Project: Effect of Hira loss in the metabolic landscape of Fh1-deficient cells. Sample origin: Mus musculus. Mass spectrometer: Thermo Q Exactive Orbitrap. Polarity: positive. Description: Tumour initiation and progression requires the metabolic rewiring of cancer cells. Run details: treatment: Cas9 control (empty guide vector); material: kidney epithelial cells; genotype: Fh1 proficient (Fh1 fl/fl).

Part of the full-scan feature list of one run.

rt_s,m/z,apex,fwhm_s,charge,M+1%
657,638.193,6.7e5,15,-,-
657,80.973,6.2e5,13,-,-
657,366.024,3.0e5,20,-,-
657,432.280,2.6e5,12,-,-
658,184.089,1.8e6,14,-,-
658,264.047,1.4e6,30,-,-
658,242.126,7.4e5,10,-,-
658,132.102,7.0e5,13,-,-
658,332.999,2.9e5,8,-,-
659,456.200,1.8e6,14,-,-
659,389.120,1.1e6,17,-,-
659,339.107,9.4e5,24,-,-
660,550.205,2.1e6,12,-,-
660,428.108,1.2e6,22,-,-
660,166.026,8.5e5,16,-,-
660,86.096,7.9e5,7,-,-
660,608.244,2.3e5,10,-,-
661,187.080,1.0e6,19,-,-
661,91.783,8.2e5,24,-,-
661,768.120,5.4e5,12,-,-
662,140.011,6.6e5,17,-,-
663,184.140,8.4e5,17,-,-
663,184.114,5.6e5,5,-,-
663,184.029,4.4e5,8,-,-
665,606.248,2.1e6,22,1,28
665,263.054,1.4e6,34,-,-
666,231.133,7.0e5,12,-,-
666,282.118,5.3e5,5,-,-
667,425.044,8.8e5,21,-,-
667,222.029,5.2e5,36,-,-
667,167.101,5.0e5,8,-,-
668,264.054,7.0e5,30,-,-
668,628.230,5.8e5,8,-,-
669,397.155,1.8e6,34,-,-
669,582.210,8.5e5,16,-,-
669,656.251,8.3e5,8,-,-
670,417.142,2.5e6,24,-,-
670,416.169,6.2e5,6,-,-
670,587.248,6.0e5,5,-,-
672,184.009,6.3e5,10,-,-
673,414.163,8.1e5,8,-,-
673,271.103,7.5e5,9,-,-
673,276.118,5.2e5,5,-,-
673,178.122,4.7e5,91,-,-
673,332.561,4.0e5,12,-,-
674,114.091,2.1e6,24,-,-
674,489.114,1.6e6,8,-,-
674,531.135,1.0e6,13,-,-
674,144.048,7.2e5,7,-,-
674,173.021,7.1e5,12,-,-
674,184.137,6.9e5,14,-,-
674,71.072,3.2e5,8,-,-
675,664.115,7.3e5,12,-,-
675,349.117,4.2e5,15,-,-
675,355.011,4.1e5,6,-,-
676,442.185,1.9e6,10,-,-
676,348.070,1.8e6,19,-,-
676,88.076,1.5e6,32,-,-
676,279.686,1.4e6,13,2,30
676,225.134,4.5e5,15,-,-
676,170.057,3.9e5,15,-,-
676,353.206,2.2e5,6,-,-
677,559.157,2.2e6,15,-,-
677,86.096,5.6e5,7,-,-
677,262.151,5.1e5,9,-,-
677,250.093,3.2e5,12,-,-
679,144.048,1.6e6,5,-,-
679,610.231,1.3e6,17,1,34
679,98.983,1.1e6,8,-,-
679,656.251,7.0e5,10,-,-
679,260.053,6.6e5,8,-,-
679,610.183,4.2e5,7,-,-
679,506.205,3.7e5,22,-,-
680,250.051,1.6e6,20,-,-
680,212.081,1.2e6,13,-,-
680,113.090,6.0e5,17,-,-
680,275.103,4.5e5,14,-,-
680,474.141,4.4e5,5,-,-
680,330.072,4.4e5,17,-,-
680,89.071,3.6e5,12,-,-
680,267.118,2.2e5,8,-,-
681,241.031,2.1e6,13,-,-
681,187.126,3.8e5,17,-,-
681,157.080,3.6e5,13,-,-
682,88.076,1.7e6,15,-,-
682,560.161,4.5e5,10,-,-
682,284.032,4.4e5,6,-,-
682,207.059,3.9e5,12,-,-
682,102.055,3.6e5,7,-,-
682,358.163,3.2e5,6,-,-
682,438.178,3.1e5,5,-,-
682,383.204,2.7e5,26,-,-
683,401.139,5.8e5,16,-,-
683,298.096,4.6e5,13,-,-
683,125.107,3.9e5,15,-,-
683,86.096,3.9e5,7,-,-
683,388.253,2.9e5,30,-,-
683,560.078,2.8e5,8,-,-
684,476.199,1.9e6,15,1,28
684,136.062,4.6e5,7,-,-
684,587.748,3.2e5,16,-,-
684,385.196,3.1e5,14,-,-
685,144.048,2.5e6,12,-,-
685,637.134,4.7e5,8,-,-
685,184.100,2.7e5,17,-,-
687,132.077,2.0e6,8,-,-
687,235.092,1.3e6,6,-,-
687,276.118,1.2e6,9,-,-
687,140.082,4.9e5,6,-,-
687,139.098,4.5e5,14,-,-
687,163.098,3.8e5,15,-,-
687,505.221,2.8e5,27,-,-
687,245.149,2.7e5,20,-,-
688,120.081,2.6e5,21,-,-
689,232.140,3.2e5,14,-,-
689,280.121,2.8e5,23,-,-
689,155.081,2.8e5,14,-,-
690,138.055,6.5e5,10,-,-
690,196.080,5.7e5,6,-,-
690,109.076,3.6e5,6,-,-
690,455.075,2.8e5,9,-,-
690,184.102,2.3e5,12,-,-
691,625.114,1.6e6,10,1,25
691,422.035,8.8e5,9,-,-
691,405.009,5.1e5,7,-,-
691,630.069,4.2e5,10,-,-
691,819.122,3.6e5,5,-,-
691,394.188,3.4e5,29,-,-
691,519.126,3.4e5,7,-,-
691,168.065,3.3e5,6,-,-
691,84.044,3.2e5,16,-,-
691,184.007,2.2e5,13,-,-
692,423.078,1.4e6,7,-,-
692,290.020,9.3e5,10,-,-
692,365.206,6.9e5,299,-,-
692,292.113,6.6e5,8,-,-
692,213.040,6.1e5,7,-,-
692,114.066,5.6e5,28,-,-
692,428.275,3.3e5,27,-,-
692,421.199,2.6e5,16,-,-
694,340.027,9.9e5,24,-,-
694,116.071,7.1e5,79,-,-
694,343.164,6.3e5,13,-,-
694,144.065,5.5e5,42,-,-
694,234.025,5.3e5,9,-,-
695,74.060,6.1e5,32,-,-
695,380.173,4.5e5,15,-,-
695,438.178,2.9e5,9,-,-
696,615.153,1.1e6,10,1,49
696,157.170,9.0e5,41,-,-
696,98.984,8.8e5,15,-,-
696,86.096,3.6e5,3,-,-
696,336.147,3.3e5,15,-,-
696,216.014,3.3e5,9,-,-
697,324.058,2.0e6,9,-,-
697,190.107,9.5e5,318,-,-
697,292.102,6.5e5,7,-,-
697,422.184,3.1e5,14,-,-
697,216.066,2.7e5,8,-,-
698,519.178,2.7e6,26,1,23
698,136.112,1.6e6,221,-,-
698,274.092,6.3e5,9,-,-
698,112.050,3.3e5,7,-,-
698,374.062,2.9e5,13,-,-
698,439.210,2.4e5,5,-,-
699,88.076,1.6e6,7,-,-
699,262.103,8.5e5,12,-,-
699,424.185,7.7e5,41,-,-
699,129.102,4.5e5,104,-,-
699,184.096,2.4e5,14,-,-
699,372.065,2.4e5,14,-,-
699,180.102,2.3e5,7,-,-
701,578.273,3.9e5,21,-,-
701,414.259,2.8e5,10,-,-
701,560.160,2.8e5,12,-,-
701,115.075,2.3e5,6,-,-
702,74.097,1.7e6,56,-,-
702,382.200,1.2e6,17,-,-
702,212.078,5.8e5,13,-,-
702,92.071,5.2e5,14,-,-
702,212.115,4.3e5,9,-,-
702,126.102,3.5e5,14,-,-
702,169.097,3.0e5,29,-,-
702,271.151,2.6e5,6,-,-
702,170.081,2.5e5,10,-,-
702,106.086,2.5e5,6,-,-
702,358.049,2.5e5,10,-,-
703,445.164,1.7e6,8,-,-
703,157.097,5.5e5,28,-,-
703,473.191,3.4e5,6,-,-
703,184.060,3.4e5,14,-,-
704,425.177,4.8e5,15,-,-
704,330.072,4.6e5,10,-,-
704,357.055,3.1e5,6,-,-
704,136.087,2.6e5,14,-,-
704,385.196,2.2e5,8,-,-
705,198.124,4.1e5,24,-,-
705,231.124,3.3e5,82,-,-
705,405.199,3.3e5,10,-,-
705,141.113,3.3e5,19,-,-
